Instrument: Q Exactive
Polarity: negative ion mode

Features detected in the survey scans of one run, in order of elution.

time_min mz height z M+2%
8.75 316.118 6.2e4 - -
8.75 226.049 5.9e4 - -
8.75 401.110 5.9e4 - -
8.75 444.974 5.7e4 - -
8.75 305.071 5.6e4 - -
8.75 276.074 5.5e4 - -
8.75 230.031 5.4e4 - -
8.75 442.074 5.2e4 - -
8.75 467.086 5.0e4 - -
8.75 500.126 4.9e4 - -
8.75 337.089 4.4e4 - -
8.77 134.989 4.6e5 - -
8.77 121.030 3.6e5 - -
8.77 275.041 3.5e5 - -
8.77 392.134 3.3e5 1 -
8.77 123.902 1.4e5 - -
8.77 369.014 1.2e5 - -
8.77 145.051 1.2e5 - -
8.77 112.012 1.2e5 - -
8.77 326.073 8.1e4 - -
8.77 349.040 7.5e4 - -
8.77 352.042 6.6e4 - -
8.77 263.041 5.4e4 - -
8.77 391.089 5.4e4 - -
8.77 302.101 4.8e4 - -
8.77 277.937 4.7e4 - -
8.77 339.003 4.5e4 - -
8.79 239.004 1.4e5 - -
8.80 135.038 2.8e5 - -
8.80 256.096 2.7e5 - -
8.80 448.123 1.8e5 1 -
8.80 142.051 1.4e5 - -
8.80 211.002 1.4e5 - -
8.80 84.009 1.4e5 - -
8.80 143.035 1.3e5 - -
8.80 244.047 1.2e5 - -
8.80 204.015 8.0e4 - -
8.80 364.119 6.6e4 - -
8.80 118.023 6.5e4 - -
8.80 81.046 6.1e4 - -
8.80 339.058 5.9e4 - -
8.80 231.063 5.6e4 - -
8.80 332.061 4.9e4 - -
8.80 340.089 4.7e4 - -
8.80 505.104 4.2e4 - -
8.82 367.070 1.1e5 - -
8.82 323.063 4.0e5 1 -
8.82 88.041 3.7e5 - -
8.82 166.055 3.4e5 - -
8.82 233.031 2.5e5 - -
8.82 92.048 2.4e5 - -
8.82 353.038 1.4e5 - -
8.82 133.014 1.3e5 - -
8.82 177.041 1.3e5 - -
8.82 368.089 1.2e5 - -
8.82 157.012 1.1e5 - -
8.82 155.035 8.9e4 - -
8.82 295.067 7.9e4 - -
8.82 179.056 7.3e4 - -
8.82 333.063 5.9e4 - -
8.82 83.025 5.8e4 - -
8.82 311.052 5.2e4 - -
8.82 357.058 5.0e4 - -
8.82 422.144 4.9e4 - -
8.82 233.011 4.7e4 - -
8.82 377.054 4.6e4 - -
8.82 233.155 4.5e4 - -
8.82 289.020 4.3e4 - -
8.82 454.090 4.3e4 - -
8.84 375.078 7.5e4 - -
8.85 90.028 8.3e4 - -
8.85 215.056 8.1e4 - -
8.85 469.084 4.9e4 - -
8.85 335.062 4.6e4 - -
8.85 275.089 4.5e4 - -
8.85 245.007 4.4e4 - -
8.87 98.025 1.5e5 - -
8.87 132.868 1.4e5 - -
8.87 336.061 9.9e4 - -
8.87 159.067 7.8e4 - -
8.87 186.041 6.1e4 - -
8.87 96.009 6.0e4 - -
8.87 230.031 6.0e4 - -
8.87 340.089 5.6e4 - -
8.87 241.218 5.3e4 - -
8.87 309.039 4.9e4 - -
8.87 399.096 4.4e4 - -
8.89 337.058 3.7e5 1 -
8.89 387.079 1.2e5 - -
8.89 343.035 1.1e5 - -
8.90 369.085 5.3e5 1 -
8.90 357.068 4.0e5 1 -
8.90 145.059 3.6e5 - -
8.90 364.057 2.7e5 - -
8.90 378.098 1.9e5 1 -
8.90 348.075 1.6e5 1 -
8.90 127.999 1.5e5 - -
8.90 380.065 1.5e5 - -
8.90 199.805 1.2e5 - -
8.90 233.067 1.0e5 - -
